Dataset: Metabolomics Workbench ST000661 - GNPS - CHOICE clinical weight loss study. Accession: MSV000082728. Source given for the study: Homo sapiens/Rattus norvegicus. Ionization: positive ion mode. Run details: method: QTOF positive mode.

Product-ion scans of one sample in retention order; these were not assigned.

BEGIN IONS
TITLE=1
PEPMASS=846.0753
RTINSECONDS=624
827.6924 100
743.6276 47
589.5992 42
588.5960 42
550.4802 41
265.2687 50
264.2734 14
236.2377 94
END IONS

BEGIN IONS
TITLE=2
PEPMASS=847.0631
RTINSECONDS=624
829.7126 4
828.7479 7
698.9111 7
618.6270 13
603.5250 22
601.5158 20
592.5536 3
577.5200 18
575.4945 64
573.4843 64
551.5000 21
549.4807 100
547.4742 64
268.2739 6
266.2802 8
237.2203 3
221.0520 6
END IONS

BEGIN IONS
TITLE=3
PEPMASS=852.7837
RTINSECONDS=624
852.7850 100
607.5476 3
606.5442 8
581.5231 5
580.5212 12
579.5612 2
579.5196 27
578.5175 34
577.5092 22
576.5009 10
555.5190 8
554.5121 14
553.5067 18
552.5138 9
552.4930 5
551.4922 9
550.4901 6
549.4712 6
END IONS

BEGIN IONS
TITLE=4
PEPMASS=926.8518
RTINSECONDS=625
909.7814 73
653.5391 19
652.5390 12
629.5417 34
628.5387 16
627.5284 57
626.5206 28
625.5101 37
624.5049 20
606.5549 13
605.5395 100
604.5364 97
603.5312 76
601.5161 57
579.5244 38
578.5214 41
577.5179 19
339.2900 12
END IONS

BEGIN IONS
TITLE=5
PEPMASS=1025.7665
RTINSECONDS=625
1025.7655 67
965.7845 9
955.8046 6
955.7617 17
955.7370 9
955.7168 14
905.7622 19
905.7416 3
879.7300 9
867.7520 8
601.5162 27
577.5228 5
195.0371 100
168.9886 5
116.9682 2
END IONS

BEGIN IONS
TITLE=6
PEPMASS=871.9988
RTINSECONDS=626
853.7595 7
827.7419 10
603.5336 37
601.5355 8
601.5176 21
598.5032 6
591.5322 19
589.5176 90
577.5422 10
577.5131 41
575.5037 24
574.4919 5
565.5115 22
563.5055 100
339.3030 5
313.2654 5
263.2555 5
177.1686 6
END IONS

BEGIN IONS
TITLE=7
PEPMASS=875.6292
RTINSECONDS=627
873.0057 4
858.7585 19
857.7605 4
604.5369 11
603.5304 9
602.5217 100
601.5175 65
580.5373 5
579.5323 4
578.5205 86
577.5175 59
576.5056 83
575.5021 61
574.4887 7
573.4874 6
552.5079 4
313.2725 4
263.2368 4
END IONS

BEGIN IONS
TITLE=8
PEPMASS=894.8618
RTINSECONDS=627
894.8603 100
892.0349 1
891.9389 1
880.7409 2
614.6219 17
614.5151 1
612.6046 3
612.4995 2
544.5071 1
392.3900 2
368.3902 1
264.2687 17
262.2522 3
END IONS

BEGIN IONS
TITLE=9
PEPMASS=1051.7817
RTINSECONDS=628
1051.7808 70
991.7986 3
984.7654 3
893.7531 16
677.5328 16
651.5410 15
651.5114 7
649.4973 4
629.5472 24
627.5315 12
605.5665 4
603.5327 65
601.5173 5
577.5182 7
313.2711 7
265.2753 3
195.0358 100
116.9688 13
END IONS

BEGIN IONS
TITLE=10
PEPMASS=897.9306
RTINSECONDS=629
617.5436 5
616.6249 4
615.5329 26
603.5339 49
601.5173 64
600.5057 6
593.5477 3
591.5297 82
589.5179 100
589.4815 3
587.6501 3
587.5059 3
577.5162 6
575.5020 21
563.5056 5
339.2868 5
265.2533 8
263.2358 4
END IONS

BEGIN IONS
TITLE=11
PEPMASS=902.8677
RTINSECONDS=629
885.7800 73
867.7706 14
629.5413 59
628.5367 41
627.5333 11
607.5564 23
606.5521 21
605.5406 69
604.5362 56
603.5261 100
602.5213 76
601.5129 54
600.5051 28
579.5244 43
578.5204 45
577.5162 23
553.5085 9
552.5038 11
END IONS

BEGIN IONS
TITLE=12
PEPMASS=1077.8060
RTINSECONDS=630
1077.8066 31
1017.7302 7
1000.7887 17
195.0614 5
195.0362 100
116.9686 6
END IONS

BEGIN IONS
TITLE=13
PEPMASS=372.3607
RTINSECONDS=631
372.3587 100
330.0061 26
328.9957 23
312.0030 6
196.0396 37
195.0370 43
184.8564 4
148.1200 10
147.1123 6
136.1229 6
135.1228 4
134.9736 7
119.0881 17
117.9722 11
116.9683 28
110.1030 3
95.0906 12
69.0756 4
END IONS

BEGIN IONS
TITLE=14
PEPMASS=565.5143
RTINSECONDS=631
565.5165 95
371.0565 100
353.0493 4
329.0031 21
310.9992 10
295.0009 3
268.9474 3
195.0371 27
116.9683 6
END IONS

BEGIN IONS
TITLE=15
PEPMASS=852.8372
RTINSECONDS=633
850.0834 2
835.7620 3
607.5541 4
606.5510 3
581.5395 4
580.5363 4
579.5243 100
578.5215 87
577.5184 26
553.5089 50
552.5059 51
551.5002 23
550.4902 6
END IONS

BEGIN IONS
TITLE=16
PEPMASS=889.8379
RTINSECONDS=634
871.8712 19
616.5377 20
615.5319 10
605.5446 12
604.5349 16
603.5307 89
602.5219 36
601.5184 18
592.5375 46
591.5320 24
590.5206 51
589.5203 25
578.5338 29
577.5160 100
576.5053 13
575.5051 18
265.2525 20
239.2360 10
END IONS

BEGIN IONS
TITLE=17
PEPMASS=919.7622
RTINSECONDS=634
919.7686 100
860.7615 6
859.7706 5
615.5322 5
604.5338 4
603.5182 8
591.5307 6
580.5276 3
578.5236 3
578.5085 2
577.5643 3
577.5211 21
265.2480 1
60.0840 2
59.0651 4
END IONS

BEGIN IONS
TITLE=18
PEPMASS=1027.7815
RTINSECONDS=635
1027.7841 61
967.7948 3
957.8036 3
957.7736 19
881.7755 6
881.7524 5
603.5352 3
195.0364 100
116.9669 8
END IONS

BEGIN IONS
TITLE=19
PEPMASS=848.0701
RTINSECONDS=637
845.0614 15
830.7634 15
830.7449 21
829.7682 22
602.5085 29
601.5234 15
591.5319 79
577.5221 98
576.5063 54
575.5052 21
574.4951 23
565.5500 12
565.5197 100
563.5038 14
550.4832 20
549.4825 30
548.4873 24
548.4749 12
END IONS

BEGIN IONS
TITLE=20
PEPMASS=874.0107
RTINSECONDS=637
856.7512 34
616.6331 16
603.5601 11
603.5383 15
602.5209 18
601.5417 15
600.5023 97
599.4951 32
591.5334 52
578.5232 26
577.5376 10
576.5038 100
575.5217 16
575.4955 22
574.4891 34
573.4860 18
266.2742 11
264.2659 16
END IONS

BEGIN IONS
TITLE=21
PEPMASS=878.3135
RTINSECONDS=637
860.7753 4
606.5533 4
605.5450 3
604.5361 79
603.5329 35
580.5359 20
579.5321 11
578.5206 100
577.5170 51
576.5051 23
575.5026 11
265.2522 2
END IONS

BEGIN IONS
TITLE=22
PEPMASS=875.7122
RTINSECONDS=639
875.7156 8
875.6998 6
858.7573 19
815.6605 17
671.5723 6
604.5250 6
603.5705 6
603.5299 37
602.5208 95
601.5173 55
592.5417 7
579.5350 21
578.5392 31
578.5181 58
577.5135 100
576.5031 99
575.5245 13
575.5081 37
END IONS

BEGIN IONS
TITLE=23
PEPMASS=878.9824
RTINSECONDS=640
876.0215 4
861.7823 5
607.5574 8
606.5533 5
605.5405 76
604.5363 55
603.5327 15
581.5383 25
580.5367 25
579.5251 100
578.5211 81
577.5137 52
576.5057 22
575.5023 7
549.4863 3
END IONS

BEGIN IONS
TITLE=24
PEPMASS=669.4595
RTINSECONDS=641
372.3628 14
371.3591 100
371.0284 4
370.3559 89
369.3483 44
247.2447 3
END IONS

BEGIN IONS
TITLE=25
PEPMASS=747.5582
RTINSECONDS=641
747.5579 100
379.2155 15
369.3514 55
319.1946 43
261.2698 1
247.2458 2
241.2002 2
233.2228 4
229.1947 2
215.1803 4
179.1823 1
175.1485 2
165.1645 1
161.1324 5
147.1118 4
135.1183 3
123.1179 1
END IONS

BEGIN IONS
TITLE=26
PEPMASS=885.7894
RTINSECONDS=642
885.7798 100
882.9986 3
629.6426 2
611.5385 2
607.5588 4
605.5510 7
603.5335 3
602.5337 3
601.5186 9
591.5324 28
579.5314 7
577.5162 18
565.5164 22
564.5395 7
563.5033 14
551.4939 4
537.5186 2
264.2685 2
END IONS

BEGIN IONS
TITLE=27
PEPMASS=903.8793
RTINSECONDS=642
886.7908 16
630.5535 19
629.5490 8
617.5482 4
608.5695 9
607.5638 5
606.5520 53
605.5485 31
604.5367 100
603.5331 61
602.5206 53
601.5186 28
591.5325 11
580.5367 18
579.5322 11
578.5192 6
577.5165 7
339.2897 4
END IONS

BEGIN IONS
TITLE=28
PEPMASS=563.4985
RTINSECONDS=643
225.2190 100
135.1172 19
83.0882 91
71.0870 56
END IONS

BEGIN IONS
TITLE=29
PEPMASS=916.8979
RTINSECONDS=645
913.9513 2
899.8052 12
898.8926 3
643.5612 8
634.6519 5
631.5668 4
629.5491 22
619.5651 39
617.5496 100
615.5341 24
605.5490 6
603.5339 53
601.5179 17
593.5494 3
591.5333 15
589.5152 8
577.5211 2
575.5020 5
END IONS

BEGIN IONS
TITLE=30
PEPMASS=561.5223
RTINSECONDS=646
561.5245 100
71.0956 11
57.0739 4
END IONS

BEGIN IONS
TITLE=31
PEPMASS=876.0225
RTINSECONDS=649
873.0022 9
858.7605 13
857.7365 4
857.6849 4
815.6583 12
604.5386 9
603.5342 6
602.5206 96
601.5160 39
591.5338 3
578.5202 72
577.5306 11
577.5110 24
576.5024 100
575.4984 47
551.5125 4
163.1452 3
121.1047 3
END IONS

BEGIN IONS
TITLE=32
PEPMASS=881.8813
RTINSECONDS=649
879.0128 2
864.8004 4
608.5618 96
607.5568 89
606.5510 39
605.5502 31
582.5411 49
581.5392 63
580.5301 85
579.5287 100
578.5211 39
577.5182 31
552.5048 23
551.5011 15
313.2743 2
267.2671 3
265.2526 2
239.2385 3
END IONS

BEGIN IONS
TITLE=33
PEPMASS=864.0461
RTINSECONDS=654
846.7939 30
604.5297 3
592.5712 4
590.5572 100
589.5538 43
587.6841 2
578.5222 22
577.5173 13
564.5402 100
563.5378 51
END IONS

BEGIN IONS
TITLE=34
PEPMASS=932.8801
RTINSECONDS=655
915.8253 12
897.7748 10
661.6162 6
659.5926 23
658.5815 8
635.5905 39
633.5787 100
632.5687 11
631.5588 41
630.5522 23
629.5471 5
609.5702 15
608.5747 10
607.5579 8
605.5471 16
604.5436 9
603.5311 58
577.5114 9
END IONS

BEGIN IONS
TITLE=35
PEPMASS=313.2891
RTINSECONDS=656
313.2898 100
243.2122 10
203.1762 3
149.1347 8
149.0196 17
135.1172 7
119.0897 4
95.0874 10
93.0747 2
91.0575 20
END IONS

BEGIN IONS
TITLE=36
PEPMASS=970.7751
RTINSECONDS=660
970.7697 100
953.8440 3
912.8064 19
885.7822 9
697.6045 2
673.6090 9
671.5914 6
649.5168 24
647.4976 6
633.5809 8
607.5609 19
605.5484 23
603.5330 2
601.5134 4
599.4965 4
579.5294 3
577.5170 6
259.2415 10
END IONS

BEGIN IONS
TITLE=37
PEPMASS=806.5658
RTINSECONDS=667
806.5660 100
747.5618 1
747.4924 4
746.4716 1
743.4607 11
721.4711 6
623.5280 1
623.4977 1
451.2204 1
377.2031 1
369.3379 1
184.0734 13
124.9991 1
END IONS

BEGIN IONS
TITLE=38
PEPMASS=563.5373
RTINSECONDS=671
563.5639 42
563.5419 100
563.4918 28
563.4348 8
563.3160 4
END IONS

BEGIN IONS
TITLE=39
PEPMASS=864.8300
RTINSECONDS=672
864.8214 100
847.8211 15
806.5822 3
806.5521 8
782.5762 6
743.4529 3
619.6042 8
605.5468 6
593.5881 3
591.5670 84
591.5234 2
579.5365 7
577.5415 4
577.5172 21
565.5569 80
565.5167 6
563.5439 13
563.5202 6
END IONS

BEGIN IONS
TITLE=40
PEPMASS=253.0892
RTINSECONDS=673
253.0894 9
195.0361 100
134.9795 7
116.9690 80
114.9531 3
88.9386 2
59.0647 40
END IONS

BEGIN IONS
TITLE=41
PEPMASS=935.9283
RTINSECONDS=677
932.9223 5
690.6480 14
689.6388 4
664.6312 21
663.6271 8
662.6155 100
661.6094 36
636.5988 83
635.5947 40
634.5840 35
633.5786 17
608.5658 4
606.5538 22
605.5459 12
578.5200 60
577.5176 36
550.4885 25
549.4850 18
END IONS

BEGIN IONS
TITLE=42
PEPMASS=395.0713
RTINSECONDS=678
395.0735 65
312.9781 3
293.0056 3
232.9870 6
219.0585 7
201.0437 100
159.0009 5
141.0092 3
140.9847 16
98.9447 4
END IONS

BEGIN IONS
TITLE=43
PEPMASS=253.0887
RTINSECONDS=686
253.0901 10
195.0361 100
152.9885 4
134.9785 7
116.9689 77
114.9557 3
88.9388 3
59.0643 42
END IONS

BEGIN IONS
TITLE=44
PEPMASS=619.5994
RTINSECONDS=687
619.6013 100
57.0717 2
END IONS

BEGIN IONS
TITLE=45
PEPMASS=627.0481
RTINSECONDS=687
627.0415 22
609.0449 22
540.8762 5
450.9907 11
433.0283 61
393.0385 41
239.0213 3
239.0002 100
217.0203 24
END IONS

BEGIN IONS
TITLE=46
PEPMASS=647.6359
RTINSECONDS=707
647.6324 100
453.0935 2
259.0668 3
217.0156 1
57.0751 1
END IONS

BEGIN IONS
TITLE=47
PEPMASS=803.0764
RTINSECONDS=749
803.0682 45
609.0465 35
393.0355 100
377.0615 3
217.0176 5
END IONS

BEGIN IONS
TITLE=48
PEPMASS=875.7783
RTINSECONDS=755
875.7868 100
858.7642 5
857.7094 7
827.6573 1
815.6603 6
815.6171 1
799.6332 6
785.6169 1
604.5324 2
603.5339 1
602.5223 20
601.5181 9
578.5203 17
577.5170 9
576.5052 22
575.5042 12
547.3499 2
296.9838 1
END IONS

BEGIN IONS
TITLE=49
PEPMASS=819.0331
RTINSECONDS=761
819.0389 100
801.0628 5
625.0329 4
624.9805 1
607.0168 3
603.0250 2
547.4619 2
521.4581 2
448.9909 3
431.0087 3
393.0359 39
217.0180 3
END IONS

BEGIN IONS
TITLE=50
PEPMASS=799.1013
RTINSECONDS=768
799.1003 14
781.0823 8
605.0740 32
587.0530 17
411.0465 100
393.0364 3
217.0181 56
END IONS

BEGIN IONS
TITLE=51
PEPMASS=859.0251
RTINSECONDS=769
859.0297 44
665.0035 100
448.9970 13
END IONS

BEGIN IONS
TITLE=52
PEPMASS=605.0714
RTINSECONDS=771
605.0677 13
587.0533 8
411.0461 93
217.0181 100
END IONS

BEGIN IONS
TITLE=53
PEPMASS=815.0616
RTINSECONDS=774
815.0676 45
797.0562 67
621.0381 97
603.0284 100
445.0200 5
427.0108 58
324.9089 6
END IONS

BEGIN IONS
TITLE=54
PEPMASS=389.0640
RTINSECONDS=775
389.0644 7
371.0533 19
195.0362 100
152.9893 3
134.9793 5
116.9690 38
END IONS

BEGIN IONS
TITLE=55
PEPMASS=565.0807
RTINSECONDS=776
565.0818 9
371.0542 100
353.0421 3
329.0068 14
310.9961 6
268.9499 4
195.0360 29
116.9687 4
END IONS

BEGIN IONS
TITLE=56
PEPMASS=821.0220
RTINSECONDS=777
821.0209 5
749.7959 18
627.0414 45
626.9953 100
450.9754 7
END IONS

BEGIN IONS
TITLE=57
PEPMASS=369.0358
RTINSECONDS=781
369.0403 100
351.0292 4
309.0239 3
308.9766 20
284.9623 10
195.0379 87
193.0203 34
157.0104 7
156.9971 5
130.9881 17
128.9676 37
116.9677 51
114.9602 20
108.9281 4
END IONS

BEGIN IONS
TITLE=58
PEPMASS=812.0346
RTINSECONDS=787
812.0331 25
618.0036 100
575.9563 3
515.9012 5
441.9865 13
END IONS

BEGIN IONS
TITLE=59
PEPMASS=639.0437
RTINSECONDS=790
639.0474 19
445.0131 15
389.0644 12
371.0515 14
195.0350 100
134.9753 4
116.9694 6
END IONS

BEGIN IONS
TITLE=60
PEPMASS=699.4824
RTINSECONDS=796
699.4891 100
601.5306 13
601.5120 32
579.5410 32
447.2495 1
429.2386 7
120.9692 1
118.0854 2
END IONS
